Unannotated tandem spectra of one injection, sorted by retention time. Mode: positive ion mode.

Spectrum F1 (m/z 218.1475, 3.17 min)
Mass,INTENSITY
147.0609,10
145.0771,100
118.0708,8
98.9790,6

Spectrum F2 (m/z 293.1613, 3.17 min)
Mass,INTENSITY
233.0459,13
216.1200,11
212.8003,11
211.0674,11
210.8857,11
210.1680,11
209.8462,11
209.1891,11
207.9895,11
205.8225,11
205.0188,11
203.2298,11
201.9196,11
200.1999,11
199.0898,11
198.1016,11
196.9244,11
194.9160,11
194.2416,11
190.9766,11
189.0414,13
185.0512,11
184.9251,11
183.2205,11
182.9010,11
181.8837,11
180.9297,11
180.1762,11
179.9612,11
173.0569,11
160.7955,13
136.0589,13
112.0504,13
98.9804,100
84.0818,40
54.9823,13

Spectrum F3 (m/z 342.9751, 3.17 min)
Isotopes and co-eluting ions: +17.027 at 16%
Mass,INTENSITY
326.2195,33
288.1811,29
287.3229,29
284.8863,29
284.1112,29
278.9541,33
260.9665,100
246.8110,33
244.0061,29
242.0082,33
241.0013,29
240.2296,33
240.0336,33
239.2765,29
239.1156,29
238.7333,29
237.1811,29
232.9322,29
228.0420,29
224.9182,29
219.9528,29
217.1874,29
212.9377,29
211.9585,33
209.1058,29
208.1943,29
207.1230,29
205.0450,29
202.9534,67
201.9975,29
200.9761,29
200.7650,29
198.9491,33
172.9534,67
168.9989,33
98.9832,33

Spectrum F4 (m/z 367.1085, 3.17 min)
Mass,INTENSITY
334.6729,4
244.1642,8
240.9861,4
196.7824,4
185.1793,4
176.1451,17
172.9423,4
59.8934,4
59.0621,100
57.8950,4
42.0333,4

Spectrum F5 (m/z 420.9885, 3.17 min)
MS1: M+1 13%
Mass,INTENSITY
412.9817,17
393.2178,17
376.2711,100
362.9487,17
356.9761,17
338.9751,66
333.1116,17
327.1264,17
326.1561,14
325.9023,14
325.2861,14
324.9922,14
323.2640,14
323.1125,14
319.8770,17
318.9050,17
276.2777,17
274.9921,17
262.9910,33
256.9770,83
251.9130,17
249.1591,17
232.8485,17
209.1972,17
208.0483,17
180.9845,17
176.1469,17
172.2167,17
104.9961,50
67.0058,17
59.9695,17
59.0610,17
53.9606,14
53.0027,14
52.0544,17
46.9009,17

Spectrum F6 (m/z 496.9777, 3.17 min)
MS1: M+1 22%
Mass,INTENSITY
474.6910,25
414.9919,50
401.9579,25
393.0255,21
392.2653,21
391.6837,21
386.9946,21
383.0099,25
379.9220,21
379.1800,21
376.2711,75
376.1538,21
376.0448,21
374.9610,21
374.6535,21
373.6531,21
372.1225,21
371.9490,21
371.0660,21
370.8846,21
370.2489,25
365.0455,25
356.2967,25
345.2683,21
344.9498,21
343.0496,21
338.9803,75
337.6955,21
337.3160,25
335.2234,21
312.9325,25
305.7152,25
278.0535,25
256.9793,100
237.7962,25
184.0737,25

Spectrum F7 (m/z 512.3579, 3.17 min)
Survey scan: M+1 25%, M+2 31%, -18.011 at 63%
Mass,INTENSITY
512.3585,50
494.3366,50
427.0075,50
414.9690,50
404.8794,50
391.3806,43
389.2400,50
389.1069,43
386.4777,43
385.9254,43
385.3430,43
383.1942,43
381.6936,43
381.2517,43
380.8073,43
347.9475,43
340.9289,43
340.3815,43
339.8813,43
338.8845,43
337.2902,43
336.7380,43
303.1870,50
299.0194,50
292.2031,50
268.1094,50
211.1573,50
194.7865,50
184.0737,50
154.1681,50
133.0934,50
107.0436,50
104.1094,50
83.0117,50
71.0844,50
55.0615,100

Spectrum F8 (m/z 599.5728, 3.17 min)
Mass,INTENSITY
599.5643,100
597.9137,13
587.0153,13
537.8333,13
468.4682,11
466.8514,11
465.4435,11
463.7471,11
456.1819,11
454.8621,11
453.3677,11
452.1745,11
451.8100,11
450.5323,11
450.3176,11
449.9866,11
448.8396,11
443.0850,11
440.4413,11
439.9341,11
439.1946,11
437.2323,11
436.0899,11
431.8361,11
427.9809,11
424.9481,11
418.3340,11
376.7128,11
375.1705,11
366.0719,13
364.8817,26
317.9896,13
276.0115,13
132.9556,13
116.8857,13
69.9385,13

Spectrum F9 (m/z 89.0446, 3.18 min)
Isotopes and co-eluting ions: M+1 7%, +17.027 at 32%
Mass,INTENSITY
84.1011,29
76.0917,33
73.8938,29
72.0808,33
71.9317,29
70.9719,33
68.9921,29
66.9886,29
61.0123,100
60.0457,29
58.0276,29
57.0108,29
56.0714,29
55.0552,29
54.0246,29
46.0473,29
45.0542,29
43.0323,29
41.0406,33

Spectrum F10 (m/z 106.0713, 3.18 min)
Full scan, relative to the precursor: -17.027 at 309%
Mass,INTENSITY
89.0447,12
71.9520,8
61.0134,100
58.0683,8
55.0552,8
53.0017,8
45.9891,8
41.0397,42

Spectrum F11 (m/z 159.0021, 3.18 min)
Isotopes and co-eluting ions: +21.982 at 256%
Mass,INTENSITY
116.9875,7
111.0588,7
98.9776,100
76.9276,11
71.9544,7
56.9673,7
54.9854,23

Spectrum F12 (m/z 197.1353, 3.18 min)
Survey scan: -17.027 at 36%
Mass,INTENSITY
197.1375,20
155.1048,20
152.9282,17
152.0587,20
151.1243,17
150.8532,17
143.9519,20
142.9504,20
142.1584,17
140.0167,17
138.9378,20
138.0513,17
137.0920,20
136.1097,20
135.9720,17
135.0314,17
134.8975,20
134.0680,20
132.9637,17
130.8268,17
129.0103,17
125.0583,17
122.0435,20
114.9535,40
111.9819,20
111.0558,20
98.9734,20
97.0797,100
86.0233,20
84.0379,20
83.0527,20
70.9624,17
70.0632,20
56.9662,40
45.0325,20
41.9832,17

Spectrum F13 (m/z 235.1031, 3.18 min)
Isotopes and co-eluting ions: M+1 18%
Mass,INTENSITY
218.1287,33
206.0665,29
203.9055,29
203.7630,29
200.7849,29
194.1711,29
192.1612,33
191.1398,33
190.1443,29
188.1632,29
183.0436,29
182.1890,29
182.0372,29
181.8287,29
181.1850,29
180.8881,29
179.1044,33
175.1170,29
174.0863,33
170.0657,29
168.8491,29
167.2004,29
167.0515,29
166.0286,29
164.8825,29
163.0523,29
162.9142,29
135.9589,33
135.1572,33
111.0470,33
104.0736,33
98.9790,100
84.0792,33
83.0501,33
58.9336,33
55.0573,33

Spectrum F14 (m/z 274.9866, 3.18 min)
Mass,INTENSITY
230.1308,26
229.1448,26
212.1182,70
177.0770,13
176.0313,13
174.8995,13
169.0793,13
166.0231,26
155.1171,26
154.9438,13
154.1280,66
152.1090,13
151.0587,40
135.0836,40
132.0142,98
121.1014,13
119.0900,13
116.0333,13
111.0795,13
109.1080,13
107.0931,13
98.9790,100
97.0146,26
95.0891,13
93.0703,26
91.0571,26
88.0225,13
86.0337,40
85.0316,53
80.0488,13
70.0291,13
69.0668,13
67.0565,13
60.0501,13
58.0651,26
56.0503,13

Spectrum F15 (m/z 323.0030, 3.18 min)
Mass,INTENSITY
306.1995,20
305.2018,10
298.3587,10
280.3337,10
259.0132,10
256.9815,10
241.1519,9
240.9991,100
240.8312,9
239.7441,9
237.9522,10
236.2881,9
235.0906,9
229.8708,9
226.2036,9
225.0173,9
223.0673,9
222.8238,10
222.2222,9
222.0232,9
218.0685,9
217.2288,9
214.9460,10
194.1163,20
144.0851,30
136.0671,10
105.0004,10
98.9790,57
94.0777,9
80.9478,9
73.0806,20
71.9580,9
63.0924,9
62.8905,9
59.0642,20
48.9606,9

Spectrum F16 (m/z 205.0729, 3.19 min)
Mass,INTENSITY
162.1081,6
158.1831,6
157.0204,6
152.8067,6
151.0986,6
149.9915,6
149.0292,6
148.0974,6
146.1558,6
144.0111,6
142.0295,6
137.1629,6
136.9243,6
136.0705,6
134.1006,6
130.1350,6
116.0213,7
113.0733,7
102.9727,7
102.0393,100
97.0161,7
87.0444,15
85.0135,62
76.0231,7
68.0592,7
59.9348,6
58.9973,29
57.9881,6
56.0525,15
55.0793,6
51.0455,6
48.9105,6
47.9462,6
46.9953,6
44.9148,6
42.9780,6

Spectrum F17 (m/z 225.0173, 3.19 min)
Mass,INTENSITY
208.1600,11
207.1555,22
179.1347,11
174.1051,9
168.8858,9
167.1207,9
165.9961,9
164.9946,9
163.8502,9
148.0786,9
144.9317,11
143.1774,9
143.0413,11
142.0412,9
140.0251,11
138.0928,9
137.0839,11
132.9217,9
129.1158,9
124.0265,44
111.0071,44
105.0365,22
101.9541,100
101.0112,55
99.0546,11
96.0854,22
95.0632,11
85.0135,11
83.0016,70
82.0313,11
81.0984,11
72.0857,22
70.0644,22
61.0409,11
58.0684,11
50.0255,11

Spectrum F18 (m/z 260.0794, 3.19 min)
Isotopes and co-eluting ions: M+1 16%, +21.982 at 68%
Mass,INTENSITY
157.0468,6
136.9243,6
102.9684,4
98.9777,100
76.0268,4
71.9497,4

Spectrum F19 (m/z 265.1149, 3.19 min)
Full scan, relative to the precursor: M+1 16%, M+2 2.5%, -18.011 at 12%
Mass,INTENSITY
178.0754,10
148.0666,7
136.0656,100
82.0313,12

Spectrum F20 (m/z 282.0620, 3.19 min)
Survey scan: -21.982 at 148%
Mass,INTENSITY
264.1731,6
259.0112,6
241.0016,17
230.0692,6
226.1425,6
223.9773,11
222.8283,11
217.0820,11
210.0826,5
209.1202,5
208.8622,5
207.1212,5
201.0999,5
199.9953,5
199.0246,6
190.0709,6
178.0773,6
176.0595,6
152.9214,6
150.0329,6
149.0996,6
148.0734,6
137.0609,6
136.0673,100
134.1039,11
98.9763,60
87.0457,6
84.0290,6
82.0301,6
73.0326,5
67.9630,5
65.9141,5
61.9191,5
59.9533,5
59.0589,5
56.9812,6

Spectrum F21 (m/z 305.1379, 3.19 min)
Mass,INTENSITY
288.0693,100
287.8237,86
260.0232,86
254.2720,86
249.0928,86
246.1008,86
243.8133,86
243.0633,86
241.7374,86
240.7726,86
239.2767,86
235.0822,86
233.9674,86
232.2894,86
232.0603,86
229.1663,86
229.0642,86
228.1123,86
228.0083,86
223.9899,86
223.0549,100
222.8912,86
221.9250,86
221.7806,86
214.1989,86
214.0529,86
212.9194,86
211.0819,86
210.9431,86
210.1458,86
206.1232,86
204.9466,86
186.9893,100
125.0993,100
111.0560,100
98.9721,100

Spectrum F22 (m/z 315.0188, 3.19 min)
Mass,INTENSITY
272.9082,18
256.9683,71
255.1243,18
250.1253,15
248.7336,15
248.0824,15
247.7593,15
244.9887,15
243.0896,15
240.1014,15
239.2311,15
232.9281,100
230.9441,15
230.8245,15
229.9818,15
227.1708,15
227.0628,15
226.8934,15
224.8510,15
222.8220,15
222.2769,15
220.2762,15
215.9673,15
214.9730,18
212.9010,18
198.9711,18
190.9186,18
159.1035,18
157.0926,18
154.9353,18
128.0990,18
98.9791,89
64.9172,15
60.9147,15
60.0785,15
51.9846,15

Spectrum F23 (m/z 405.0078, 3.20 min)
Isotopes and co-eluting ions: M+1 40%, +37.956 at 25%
Mass,INTENSITY
352.8014,50
323.0042,100
311.2123,43
310.9818,43
310.6993,43
310.3353,43
308.3850,43
304.9763,43
304.8291,43
303.9758,43
302.9720,43
302.6908,43
300.2068,43
297.2338,43
293.9646,43
293.0977,43
286.0786,43
283.9433,43
283.0418,43
282.0661,43
281.1959,43
278.9122,50
277.9789,43
277.3138,43
276.9839,43
273.7260,43
273.2054,43
272.1959,43
269.0125,43
262.1191,43
244.0437,50
232.9281,50
180.9790,50
145.0789,50
104.9947,50
98.9777,50

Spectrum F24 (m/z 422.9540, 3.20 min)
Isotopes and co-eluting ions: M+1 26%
Mass,INTENSITY
419.0533,50
378.8466,50
378.2696,50
377.2672,50
336.9396,50
317.0108,43
312.8160,43
311.6836,43
310.9694,43
304.9567,43
303.0161,43
302.8522,43
298.9638,43
296.7905,43
296.0501,43
295.1585,43
294.9774,43
292.8788,43
290.8237,43
286.1571,43
284.1707,43
283.8699,43
283.7184,43
283.3256,43
283.0370,50
279.9553,50
279.0883,43
263.0596,50
249.7387,50
248.0005,50
196.9463,50
188.0150,50
182.9544,50
180.9904,50
115.1299,50
59.0621,100

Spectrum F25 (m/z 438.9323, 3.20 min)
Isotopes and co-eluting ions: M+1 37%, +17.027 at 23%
Mass,INTENSITY
394.9423,50
356.9977,50
322.8830,43
319.9653,43
319.0885,43
312.9328,100
310.0358,43
305.2562,43
302.9133,43
298.8229,43
298.1527,43
296.9382,43
295.9848,43
295.1151,43
294.3671,43
289.2727,50
288.2196,43
285.8125,43
279.1822,43
278.3046,43
277.8968,43
277.2225,43
276.7360,43
275.2814,43
270.9129,43
269.7091,43
268.9595,43
268.1120,50
263.8512,43
261.8211,43
259.7422,43
259.2329,43
257.1914,50
256.9503,43
256.2816,50
253.8979,43

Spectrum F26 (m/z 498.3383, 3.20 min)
Mass,INTENSITY
461.2179,50
438.0795,50
415.9720,50
396.8662,50
371.7055,43
370.3926,43
369.8194,43
369.3331,43
368.8741,50
368.6528,43
367.9489,50
367.2160,43
364.8848,43
361.0453,43
357.3085,100
353.1921,43
353.0548,43
351.0955,43
349.0918,43
346.8347,43
346.1989,43
345.0937,50
340.1356,43
339.2912,43
339.0660,43
336.9060,43
335.2855,43
333.8690,43
330.8407,43
330.7026,43
329.7577,43
328.7963,43
323.8332,43
312.9254,50
308.3085,50
195.2204,50

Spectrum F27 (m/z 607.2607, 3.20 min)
Mass,INTENSITY
576.1469,50
516.1483,50
467.3895,43
467.1465,43
464.6742,43
463.2212,43
462.9853,43
462.3202,43
460.8951,43
459.7402,43
455.2553,100
455.0874,43
454.0597,43
453.8441,50
453.4190,43
453.1288,43
451.1953,43
445.0311,43
437.2768,43
394.3616,43
392.3854,43
380.0621,43
379.6649,43
377.7395,43
377.4419,43
374.1916,43
369.6708,43
369.1548,43
367.9273,43
366.4327,43
365.8841,43
360.2980,43
319.7542,50
303.1506,50
70.0397,50
49.0718,50

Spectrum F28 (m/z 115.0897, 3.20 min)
Mass,INTENSITY
102.9413,13
99.0714,13
97.0798,13
95.8568,13
94.8879,13
75.0216,13
72.0809,13
70.0680,100
68.0522,13
66.0419,13
61.0266,13
58.0641,13
55.0553,13
54.0092,13
49.0079,13
47.9053,13
43.0545,13
42.9144,13
42.0288,16
40.9075,13

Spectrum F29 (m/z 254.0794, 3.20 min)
Mass,INTENSITY
238.0717,50
219.2429,43
217.8841,43
213.0815,43
212.9482,43
212.0631,50
208.8744,43
208.1682,43
205.9316,43
193.0391,43
192.0854,43
190.0903,43
188.9778,43
183.8985,43
181.9218,43
180.8505,43
180.0670,43
179.9426,43
179.0651,43
177.1483,43
172.9554,43
169.1397,43
166.0722,50
165.0758,43
162.8372,43
158.9724,50
154.9405,50
148.1230,50
141.0431,50
139.0540,50
118.0358,50
112.9194,50
98.9763,100
88.0793,50
83.0822,50
41.0389,50

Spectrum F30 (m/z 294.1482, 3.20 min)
Mass,INTENSITY
277.1921,33
254.1353,33
227.9022,29
224.2361,29
221.1469,29
220.1344,33
213.9090,29
213.1779,29
210.8921,29
210.1132,29
209.9299,29
207.9431,29
207.2365,29
206.0768,29
202.0217,29
196.9049,29
196.0165,29
193.9697,29
193.0410,33
192.9005,29
189.1343,29
182.1133,29
181.8403,29
178.0510,29
177.0604,33
164.0734,33
161.0969,67
152.0710,67
150.0570,33
136.0640,100
115.0440,67
86.1016,67
69.0716,29
57.0363,29
56.0104,29
46.0655,33

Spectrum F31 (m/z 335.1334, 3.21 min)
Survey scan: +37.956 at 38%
Mass,INTENSITY
335.1336,100
316.9032,15
302.0432,13
301.0645,13
300.7452,13
275.0763,15
262.0918,15
259.1559,13
258.2608,13
258.0418,13
253.8979,15
253.1527,13
251.9199,13
249.9119,13
248.8888,13
242.1855,13
241.9865,13
241.2722,13
238.1021,15
233.9287,13
232.8573,13
230.8117,13
228.0719,13
223.0444,13
220.1448,13
218.1351,13
218.0127,13
217.0033,13
215.2142,13
213.2251,13
212.1409,13
211.8626,30
160.9792,15
147.0866,15
98.9805,15
60.0512,15

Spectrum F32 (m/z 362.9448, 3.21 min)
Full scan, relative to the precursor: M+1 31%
Mass,INTENSITY
335.1439,50
283.2238,50
281.1181,43
280.9532,50
278.7315,43
278.1429,43
276.2383,43
276.0351,43
273.0522,43
271.7440,43
271.2901,43
267.2498,43
264.2097,43
263.9105,43
262.0895,43
261.9712,43
260.9758,43
260.2476,43
257.8973,50
252.8688,43
252.1653,43
251.0396,43
250.8971,43
250.0230,43
248.1953,43
245.2307,43
242.8027,43
240.0208,43
237.2766,50
236.9433,100
216.0149,50
204.9466,50
123.0627,100
120.0136,100
112.0534,100
109.9671,50

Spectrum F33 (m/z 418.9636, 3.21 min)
Mass,INTENSITY
402.0682,33
341.9446,33
340.9318,33
313.6691,33
304.1866,29
300.2214,29
298.9468,29
298.7889,29
296.9576,29
296.7252,29
296.1227,29
295.9752,33
295.0716,29
289.9711,29
288.8713,29
285.1452,29
284.7325,29
284.3295,29
283.7942,29
283.1789,29
282.1157,29
281.9056,29
280.8425,29
279.9388,29
279.0413,29
278.7972,29
260.9645,33
257.9740,33
256.9750,67
209.2259,33
187.1526,33
169.1379,33
149.0258,100
71.0916,67
59.0578,67
57.0714,33

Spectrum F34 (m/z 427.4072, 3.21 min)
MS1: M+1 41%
Mass,INTENSITY
427.4059,100
410.3788,100
367.3776,50
338.3470,50
334.9896,43
334.3289,43
333.9872,43
333.1581,43
324.8684,43
323.6713,43
322.0148,43
314.7603,43
312.6942,43
311.9417,43
311.2842,43
310.9545,43
304.9322,43
300.9573,43
300.3286,43
299.2312,43
298.9517,100
296.9552,43
295.0668,43
293.1266,43
292.9125,43
289.7127,43
286.9779,43
285.8410,43
285.0812,43
283.9054,43
275.9044,50
244.1974,50
232.9281,50
144.0988,50
104.9991,100
84.0741,50

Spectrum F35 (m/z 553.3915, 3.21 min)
Mass,INTENSITY
493.0786,100
491.2672,100
478.4959,100
459.9452,100
450.8730,100
433.8686,100
427.3827,100
427.2200,100
422.8883,100
412.7994,100
409.2208,100
401.2486,100
401.0009,100
392.8810,100
383.2854,100
376.1733,100
373.4525,100
372.1121,100
356.0928,100
338.8487,100
321.0874,100
320.2217,100
313.1715,100
308.1037,100
307.7165,100
281.0474,100
264.1526,100
209.8382,100
205.8086,100
184.0815,100
167.0316,100
165.1390,100
142.1652,100
130.8237,100
67.9954,100
51.0615,100

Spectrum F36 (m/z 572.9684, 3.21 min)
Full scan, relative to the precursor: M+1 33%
Mass,INTENSITY
572.9769,40
503.4591,20
494.9341,20
489.2539,20
473.8437,20
470.9511,20
458.8577,20
455.0304,20
451.9150,20
451.2490,40
446.8682,20
444.0622,20
440.2501,20
432.9733,20
414.9723,100
414.0224,20
371.9006,20
366.9036,20
355.7243,20
290.9555,20
282.2880,20
276.3083,20
256.9750,40
231.2389,20
223.0822,20
221.8183,20
214.2483,20
207.9026,20
204.9486,20
168.1196,20
103.0640,20
81.0364,20
74.9875,20
66.0465,20
59.0632,60
50.9090,20

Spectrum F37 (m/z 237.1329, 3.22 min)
Mass,INTENSITY
197.7872,7
197.1770,7
195.8963,7
189.9061,7
187.2256,7
183.8869,8
180.0857,7
179.9763,7
178.0884,7
177.8915,7
176.8621,7
174.0641,7
165.9290,7
165.0756,7
163.0487,7
159.1442,7
155.0453,7
151.0967,7
150.0981,7
143.1622,7
138.1224,7
137.9936,8
125.0788,66
120.0828,100
108.0522,15
107.0596,15
106.0746,8
103.0596,23
101.0775,8
98.9776,8
93.0676,7
87.1230,7
87.0128,7
77.0398,8
59.0513,8
47.9861,7

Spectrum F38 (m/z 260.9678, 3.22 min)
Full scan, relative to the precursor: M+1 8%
Mass,INTENSITY
246.1447,7
239.0940,6
233.8898,6
215.8433,6
214.9584,6
212.0118,6
210.9123,6
210.1171,6
206.1392,6
205.0510,6
203.0876,6
202.7913,6
201.1017,6
200.9443,7
193.8305,6
193.1932,6
190.9631,7
188.0803,14
182.9866,6
181.1661,6
180.1970,6
176.0854,6
175.0891,6
174.8029,6
173.8436,6
172.8333,6
169.8037,6
169.1268,6
141.0429,7
130.0227,7
122.0047,7
102.9726,21
99.9770,21
98.9748,100
82.9439,7
82.0262,7

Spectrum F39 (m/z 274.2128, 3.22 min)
Mass,INTENSITY
85.0303,100

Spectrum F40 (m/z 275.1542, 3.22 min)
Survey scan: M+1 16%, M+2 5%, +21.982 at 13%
Mass,INTENSITY
275.1576,10
258.1296,14
230.1309,14
229.1427,14
212.1141,100
195.0887,19
178.1278,10
169.0720,19
154.1280,26
151.0639,19
141.0780,14
137.1035,10
135.0837,44
132.0142,80
119.0869,10
117.0711,10
116.0576,14
110.1012,10
109.1036,24
107.0873,10
98.9818,19
97.0119,48
96.0936,14
95.0891,10
93.0717,19
91.0558,10
88.0226,10
86.9945,14
86.0063,68
85.0316,65
79.0586,10
76.0206,10
74.0074,10
69.0715,14
67.0576,14
56.0535,10

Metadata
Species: Homo sapiens
Acquired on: ABI Sciex 6600 TripleTOF
Strain: MCF-7
Genotype: wild type
Material: breast cancer cells
Run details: chromatography: Reversed phase; ACQUITY UPLC BEH Amide (100 x 2.1mm,1.7um)
Title: Untargeted metabolomic profile in control and YEATS4 knockdown MCF-7 cells
